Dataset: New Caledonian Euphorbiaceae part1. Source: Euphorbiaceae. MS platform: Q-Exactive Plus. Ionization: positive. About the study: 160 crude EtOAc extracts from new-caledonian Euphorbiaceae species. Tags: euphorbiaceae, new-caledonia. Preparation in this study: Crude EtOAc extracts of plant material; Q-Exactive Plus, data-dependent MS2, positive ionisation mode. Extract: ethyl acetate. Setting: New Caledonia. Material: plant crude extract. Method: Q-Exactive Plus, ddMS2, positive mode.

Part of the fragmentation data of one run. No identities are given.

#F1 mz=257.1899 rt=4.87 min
55.0548 5
57.0705 3
69.0705 10
81.0704 8
83.0859 3
93.0701 4
95.0858 9
97.1014 7
105.0701 5
107.0859 8
109.1015 11
111.1171 3
119.0855 5
121.0649 100
121.1010 4
122.0681 5
123.1169 22
135.0802 5
135.1168 4
147.0804 13
147.1165 5
149.0959 6
149.1324 4
159.0805 9
159.1166 3
161.0960 63
161.1319 5
162.0993 5
173.0960 30
175.1120 6
175.1482 9
187.1116 33
187.1474 5
201.1273 12
201.1635 7
257.1899 11

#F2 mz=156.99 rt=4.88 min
72.9377 3
74.9380 31
78.9975 4
92.9485 10
97.0079 9
106.9922 19
115.9642 100
125.0026 28
126.9555 3
129.0700 3
133.9746 20
142.0778 8

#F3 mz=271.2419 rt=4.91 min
55.0547 6
67.0547 14
69.0704 17
79.0546 6
81.0703 65
83.0860 8
93.0702 26
95.0858 72
97.1014 8
105.0700 30
107.0857 32
109.1013 52
111.1170 14
119.0856 27
121.1012 34
123.1169 28
131.0853 6
133.1010 34
135.1167 34
137.1321 7
145.1010 9
147.1166 29
149.1322 35
159.1166 10
161.1322 51
163.1480 21
173.1323 10
175.1479 64
177.1640 11
187.1479 13
189.1635 40
201.1637 22
215.1792 31
229.1952 8
253.1947 7
271.2414 100

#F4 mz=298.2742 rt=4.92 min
55.0549 27
56.0502 24
57.0705 14
60.0449 16
67.0547 48
68.0499 10
69.0704 40
79.0546 25
80.0500 6
81.0703 56
82.0657 18
83.0861 27
86.0603 10
91.0546 16
93.0701 22
94.0653 12
95.0857 53
96.0812 6
97.1015 16
98.0602 10
100.0757 5
105.0697 15
107.0857 15
109.1012 21
119.0855 16
121.1011 20
123.0804 5
123.1166 5
133.1013 12
135.1167 11
250.2525 30
257.1894 5
262.2534 17
280.2633 100
281.1913 5
281.2668 5

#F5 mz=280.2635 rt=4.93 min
55.0549 22
56.0502 24
57.0706 11
58.0294 13
60.0451 10
67.0548 46
68.0500 7
69.0704 36
70.0657 7
71.0863 5
79.0547 24
80.0499 5
81.0703 52
82.0655 19
83.0860 23
86.0604 9
91.0545 16
93.0703 26
94.0656 10
95.0858 54
96.0812 7
97.1015 11
98.0603 11
100.0759 10
105.0701 12
107.0858 18
108.0811 5
109.1014 21
119.0856 12
121.1012 13
123.1170 6
133.1014 11
135.1167 14
250.2527 27
262.2526 19
280.2632 100

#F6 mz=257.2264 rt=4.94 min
67.0549 5
69.0704 4
79.0545 3
81.0703 21
83.0859 3
91.0544 2
93.0702 9
95.0859 38
97.1015 3
105.0701 14
107.0857 12
109.1013 30
111.1170 3
119.0855 11
121.1014 13
123.1166 9
131.0854 1
133.1010 12
135.1167 28
145.1013 4
147.1167 23
149.1324 22
159.1166 4
161.1323 28
163.1480 9
173.1325 5
175.1480 42
176.1514 1
187.1481 10
201.1636 42
202.1670 3
215.1795 4
229.1953 3
257.2261 100

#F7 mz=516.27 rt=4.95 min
54.0154 1
64.9300 4
142.0622 1
198.0522 1
297.1206 1
338.0073 1
340.1999 3
388.1989 3
445.1961 1
471.2708 1
487.2673 14
488.2708 11
512.4483 1
516.2661 100

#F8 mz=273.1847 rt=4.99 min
55.0549 12
69.0704 4
81.0704 3
83.0859 20
85.0652 10
95.0858 7
99.0807 5
105.0702 3
109.1013 6
121.0649 14
125.0962 3
147.0802 35
159.0801 11
161.0959 44
163.0752 4
171.0802 13
173.0958 23
175.1115 14
185.0959 50
187.1115 100
188.1150 7
189.0905 7
189.1270 12
199.1116 22
201.1273 13
213.1271 11
215.1068 7
215.1427 16
245.1897 4
255.1739 30
257.1530 7
273.1854 11

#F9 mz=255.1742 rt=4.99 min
55.0549 8
67.0548 3
69.0704 8
72.0813 5
81.0703 8
83.0859 9
95.0858 29
107.0858 4
109.1013 20
121.0648 13
135.0804 8
147.0802 44
147.1165 3
159.0803 15
161.0959 36
171.0802 28
173.0959 21
175.1113 8
185.0959 100
186.0991 7
187.1117 7
199.1115 73
199.1474 3
200.1155 7
212.1187 8
213.1271 42
214.1297 4
226.1350 19
227.1422 13
240.1501 5
255.1740 70

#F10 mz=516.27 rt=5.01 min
88.1060 2
130.1016 2
340.1990 2
479.5311 2
487.2677 15
488.2713 13
516.2657 100

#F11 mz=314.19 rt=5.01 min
147.0804 4
160.0882 4
173.0961 5
185.0959 15
187.1115 4
197.0960 4
199.1116 59
200.1158 5
212.1186 3
213.1273 13
214.1348 18
225.1274 4
227.1068 6
227.1423 7
241.1584 100
242.1300 4
242.1630 10
253.1582 4
281.1533 5
314.1862 5

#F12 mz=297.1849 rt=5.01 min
55.0550 12
69.0704 34
83.0497 14
83.0860 18
95.0859 20
97.0650 12
109.1014 19
111.0807 23
147.0802 100
149.0962 28
159.0804 14
161.0963 22
163.1116 18
171.0808 11
173.0959 54
185.0959 42
187.1116 20
189.0907 20
197.0958 23
198.1028 13
199.1116 53
211.1114 54
213.1271 93
223.1113 18
225.1271 37
227.1072 13
227.1422 13
237.1270 27
239.1424 19
241.1222 14
241.1585 20
250.1351 21
253.1584 30
264.1499 17
279.1738 56
297.1846 51

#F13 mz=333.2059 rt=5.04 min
69.0702 7
81.0703 10
93.0702 9
95.0858 12
105.0701 18
107.0859 13
111.0806 29
115.0755 6
119.0856 10
121.1014 10
131.0854 24
133.1011 11
135.1169 6
143.0854 23
145.1009 40
147.1160 11
157.1009 29
159.1167 30
169.0856 8
171.1175 11
173.1324 20
185.1320 7
187.1475 26
189.0907 8
199.1477 55
201.1635 100
202.1668 8
213.1635 6
217.1584 6
217.1948 10
227.1790 43
229.1585 10
245.1896 60
246.1937 6
269.1887 10
287.2000 33

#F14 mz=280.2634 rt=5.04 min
55.0550 27
56.0502 23
57.0706 12
58.0294 12
60.0450 10
67.0548 52
68.0501 8
69.0704 41
71.0861 9
79.0546 26
81.0703 55
82.0656 19
83.0860 32
86.0604 10
91.0545 17
93.0702 27
94.0654 12
95.0858 56
97.1015 18
98.0604 8
100.0761 13
105.0700 12
107.0858 14
109.1013 26
119.0857 13
121.1013 16
133.1014 11
135.1167 9
211.1117 31
223.1113 10
248.1201 8
250.2529 28
262.2527 21
263.1434 11
266.1307 9
280.2632 100

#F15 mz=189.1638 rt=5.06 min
67.0546 7
69.0704 5
79.0546 2
81.0703 47
83.0858 2
91.0547 13
93.0702 26
95.0858 62
105.0701 33
107.0857 33
109.1014 22
119.0856 33
121.1014 8
131.0851 4
133.1011 64
143.0857 4
146.1039 2
147.0806 4
147.1167 37
161.0955 5
161.1322 16
171.1159 2
189.1635 100

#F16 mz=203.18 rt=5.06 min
55.0548 6
57.0704 5
67.0547 6
69.0704 18
79.0546 7
81.0703 36
83.0858 6
84.9600 7
91.0547 9
93.0702 15
95.0858 63
96.0892 4
105.0701 40
107.0857 36
109.1013 45
113.9644 3
119.0856 43
121.1012 31
123.1168 9
132.0888 4
133.1011 48
134.1041 4
135.1170 7
143.0852 5
145.1012 8
146.1041 10
147.1167 85
148.1203 4
157.1010 4
159.1164 6
160.1204 8
161.1324 31
174.1357 4
175.1481 13
203.1793 100

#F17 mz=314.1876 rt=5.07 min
69.0702 4
95.0858 3
160.0886 7
173.0964 3
185.0958 17
199.1117 59
200.1156 3
212.1196 4
213.1272 16
214.1349 18
218.8681 10
227.1063 4
227.1428 10
241.1586 100
242.1623 8
268.2633 13
269.1896 7
269.2660 3
308.9008 3
314.1866 4

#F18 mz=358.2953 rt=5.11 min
56.0501 6
60.0450 100
65.8954 4
67.0548 9
69.0704 7
74.0605 8
80.0499 6
81.0703 12
83.0860 6
94.0654 7
95.0858 14
102.0552 24
107.0857 6
109.1013 6
262.2530 10
280.2628 11

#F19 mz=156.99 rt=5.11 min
74.9380 32
92.9484 10
97.0079 7
106.9921 17
115.9642 100
125.0025 22
133.9745 20
142.0775 5

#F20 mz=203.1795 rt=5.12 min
55.0549 4
67.0547 7
69.0705 12
79.0547 5
81.0703 29
83.0859 6
84.9600 3
91.0546 16
93.0702 16
95.0859 67
105.0701 38
107.0858 37
109.1014 40
119.0857 33
121.1013 36
123.1167 10
133.1012 43
135.1169 8
145.1009 3
147.1167 96
148.1197 5
159.1165 3
161.1325 22
175.1479 10
203.1794 100

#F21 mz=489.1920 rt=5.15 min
53.0524 4
165.1376 5
173.1320 9
189.1636 5
237.1067 4
248.0547 7
266.0643 4
294.7556 4
409.1981 25
489.1906 100

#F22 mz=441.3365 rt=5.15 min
57.0704 8
67.0547 9
69.0704 14
81.0703 66
83.0859 15
85.0651 11
93.0701 7
95.0858 92
105.0699 8
107.0857 16
109.1013 44
119.0856 11
121.1013 18
123.1170 40
133.1013 9
135.1165 15
137.1324 100
145.1009 10
147.1164 10
149.1324 14
159.1165 9
161.1322 10
163.1478 7
171.1167 10
173.1320 10
177.1271 10
185.1315 10
187.1483 11
189.1273 8
191.1792 7
199.1482 11
215.1426 16
217.1586 7
223.1321 9
227.1791 11
395.3309 8

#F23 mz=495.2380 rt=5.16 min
99.0807 12
105.0700 4
109.1013 23
133.0648 7
137.0959 17
151.0391 7
151.1114 22
159.0800 4
161.0595 6
163.0757 8
167.0701 68
175.0746 6
179.1065 7
181.0858 10
187.0758 4
193.0856 78
194.0935 100
195.0991 15
201.0907 25
210.0886 7
215.0702 8
217.0865 4
225.0907 4
227.1071 4
229.0856 12
239.1432 8
243.1017 10
257.1169 13
267.1385 15
299.1274 9
309.1487 11
327.1589 82
328.1624 9
343.1172 40
361.1275 9
495.2355 4

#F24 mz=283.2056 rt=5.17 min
55.0548 6
57.0705 2
69.0705 20
81.0704 3
83.0861 10
93.0703 5
95.0858 5
97.1015 7
107.0858 2
109.1015 5
119.0857 3
121.1013 3
123.1169 9
135.1166 4
145.1008 4
147.0803 15
157.1013 3
159.0803 4
161.0961 18
171.0806 3
173.0959 18
175.1118 14
185.0960 17
187.1117 24
199.1116 56
200.1155 4
201.1275 19
213.1272 35
214.1324 3
215.1430 4
227.1429 24
228.1471 3
240.1498 3
241.1585 13
255.1744 3
283.2054 100

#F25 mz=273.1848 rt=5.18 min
81.0704 24
91.0546 4
93.0703 14
95.0859 13
105.0701 100
107.0857 16
109.1015 5
111.0807 8
117.0698 5
119.0857 13
121.1015 9
131.0856 42
133.1011 9
139.0750 7
143.0856 8
145.1011 48
149.0955 6
157.1011 15
159.1167 60
161.0960 5
171.1164 9
173.1324 64
174.1360 4
185.1324 30
187.1476 6
199.1481 5
201.1638 48
202.1664 5
203.1431 5
213.1636 19
227.1431 10
227.1787 6
229.1585 12
231.1741 8
255.1745 4
273.1859 15

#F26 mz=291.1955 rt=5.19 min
55.0550 4
81.0703 15
93.0705 5
95.0858 15
105.0701 35
107.0857 8
109.1013 7
119.0854 8
121.0649 5
121.1010 5
127.0756 5
130.8858 4
131.0854 19
133.1017 4
139.0752 4
145.1012 26
147.1168 4
155.0702 100
157.1008 14
159.1169 39
161.0966 4
171.1164 6
173.1325 30
185.1324 18
187.1479 34
189.1646 5
199.1489 4
201.1642 40
213.1638 4
226.1478 8
227.1801 5
229.1578 13
231.1730 7
245.1527 5
265.1738 5
273.1837 7

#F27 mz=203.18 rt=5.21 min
55.0549 4
67.0547 6
69.0705 14
74.0605 6
79.0547 4
81.0703 26
83.0860 7
84.9601 8
91.0545 13
93.0702 19
95.0859 64
105.0702 33
106.0737 4
107.0858 37
109.1014 38
119.0857 37
120.0890 5
121.1013 29
123.1170 8
131.0858 4
132.0889 5
133.1012 42
134.1046 4
135.1166 7
143.0856 4
145.1011 7
146.1041 9
147.1168 84
148.1205 6
157.1010 4
159.1167 11
160.1203 9
161.1325 24
175.1118 5
175.1479 12
203.1795 100

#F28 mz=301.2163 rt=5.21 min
64.0000 5
69.0704 7
81.0703 4
93.0702 8
95.0859 8
105.0700 9
107.0858 11
109.1014 9
119.0857 9
121.1013 15
131.0854 8
133.1012 8
135.1167 11
137.0960 100
138.0991 5
145.1010 16
147.0802 4
147.1170 4
149.0959 9
151.1116 41
157.1010 5
159.1165 8
161.1320 5
163.1116 18
171.1165 5
173.1320 4
175.1476 4
185.1324 6
189.1274 5
191.1429 18
199.1482 7
203.1430 5
217.1586 4
259.2064 5
283.2048 6
301.2154 21

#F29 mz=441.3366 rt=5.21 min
57.0705 6
67.0546 8
69.0703 19
81.0703 79
83.0858 14
85.0652 13
95.0859 98
97.1014 13
105.0702 6
107.0857 19
109.1015 50
119.0853 13
121.1012 29
123.1170 41
133.1011 13
135.1165 28
137.1324 100
145.1009 13
147.1166 14
149.1322 12
157.1010 6
159.1169 13
161.1325 12
163.1479 12
171.1166 7
173.1328 13
175.1480 7
177.1267 13
185.1322 7
187.1483 12
189.1635 7
191.1796 6
199.1481 13
201.1631 7
215.1428 21
223.1324 7

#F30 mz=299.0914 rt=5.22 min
69.0704 2
81.0703 1
93.0705 2
95.0859 2
105.0700 1
107.0858 2
109.1013 1
119.0857 2
121.1014 3
131.0854 2
133.1012 1
135.1169 2
137.0960 16
145.1012 3
147.1168 1
149.0961 2
151.1117 7
159.1166 2
163.1116 3
171.1166 2
173.1324 2
175.1112 1
185.1324 1
187.1119 1
187.1480 1
189.1272 3
191.1429 3
199.1476 1
201.1259 1
203.1432 1
217.1580 1
256.0729 2
283.2055 1
284.0678 9
285.0710 2
299.0912 100

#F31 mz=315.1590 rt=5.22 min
121.0651 3
201.0905 6
203.0709 3
223.1114 5
225.0908 4
227.1065 4
227.1424 4
231.1013 100
232.1046 6
240.1138 3
251.1425 5
254.1300 5
255.1376 34
257.1168 13
269.1529 8
272.1398 3
279.1384 3
282.1254 5
297.1482 12
300.1355 4

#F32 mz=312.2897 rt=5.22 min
55.0549 26
56.0502 25
57.0705 28
58.0293 7
60.0450 16
67.0548 41
68.0499 29
69.0704 82
71.0860 13
79.0547 33
81.0703 67
82.0656 7
83.0860 49
85.1015 7
86.0604 100
91.0546 23
93.0702 22
94.0655 16
95.0859 72
97.0650 7
97.1016 39
98.0604 5
100.0760 15
105.0700 28
107.0856 28
108.0810 12
109.1013 39
119.0856 18
121.1013 7
123.1168 14
133.1011 20
135.1171 13
147.1167 12
264.2680 31
276.2673 11
294.2792 46

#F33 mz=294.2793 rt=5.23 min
55.0549 31
56.0502 21
57.0705 23
58.0293 9
60.0450 7
67.0548 32
68.0501 23
69.0704 65
71.0861 9
79.0546 25
81.0704 58
82.0655 7
83.0860 34
86.0605 100
91.0546 20
93.0703 21
94.0657 13
95.0859 61
96.0810 8
97.1015 23
100.0759 10
105.0702 26
107.0859 20
108.0809 9
109.1013 30
111.1171 10
119.0859 17
121.1017 15
123.1171 8
126.0915 7
133.1011 17
135.1168 8
147.1167 10
264.2683 24
276.2679 12
294.2785 57

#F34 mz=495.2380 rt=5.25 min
97.0651 5
99.0807 15
105.0700 8
107.0856 4
109.1014 24
123.1167 4
133.0647 10
133.1010 4
137.0959 14
151.1116 17
159.0806 6
161.0597 8
163.0748 6
165.0544 6
167.0700 36
175.0750 6
177.0546 8
179.1059 7
181.0856 10
193.0857 79
194.0935 100
195.0997 10
201.0906 15
210.0882 5
215.0702 10
217.0856 26
229.0854 9
239.1425 7
243.1015 5
267.1367 8
309.1480 8
327.1587 40
328.1651 6
343.1171 37
361.1270 9
495.2364 10

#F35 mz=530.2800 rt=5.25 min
133.9904 2
138.9756 2
143.8424 2
145.1014 2
172.8390 2
251.1117 2
308.9970 2
354.2159 2
388.1997 2
402.2169 2
459.1960 2
501.2849 16
502.2891 8
530.2816 100

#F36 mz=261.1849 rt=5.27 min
81.0703 11
93.0702 6
95.0858 9
105.0701 9
107.0858 13
109.1013 5
117.0701 4
119.0855 8
121.1012 5
131.0855 15
133.1011 7
145.1010 47
159.1167 93
160.1200 5
173.1324 19
201.1636 100
202.1671 8

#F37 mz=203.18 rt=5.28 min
55.0547 4
57.0704 3
65.8931 3
67.0548 8
69.0704 12
79.0544 4
81.0703 27
83.0859 4
84.9602 6
91.0545 9
93.0702 12
95.0858 47
105.0701 41
107.0857 30
109.1013 43
119.0855 32
121.1012 26
123.1167 8
133.1011 42
135.1166 6
143.0853 6
145.1011 6
146.1043 7
147.1166 84
148.1196 6
157.1009 4
159.1162 5
160.1202 10
161.1325 24
175.1484 10
203.1793 100

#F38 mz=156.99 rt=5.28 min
74.9380 32
92.9483 11
97.0078 6
106.9921 13
115.9641 100
125.0024 18
133.9744 21

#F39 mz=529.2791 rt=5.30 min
63.9531 77
78.9057 5
109.1016 7
121.9106 5
292.7305 6
501.2804 8
504.8178 5
526.9932 6
529.2717 100

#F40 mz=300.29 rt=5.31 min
57.0705 19
58.0657 44
69.0703 6
71.0860 12
81.0703 10
83.0859 6
85.1014 6
93.0701 7
95.0857 13
104.0707 62
105.0700 9
107.0855 10
109.1016 8
119.0856 7
121.1013 10
131.0852 8
133.1009 9
135.1167 7
137.0959 7
145.1009 14
147.1164 6
157.1012 5
159.1166 8
163.0750 5
171.1165 5
173.1322 7
185.1322 6
187.1111 5
187.1473 6
199.1481 5
213.1640 5
252.2679 5
255.2105 6
282.2782 13
283.2050 9
300.2893 100
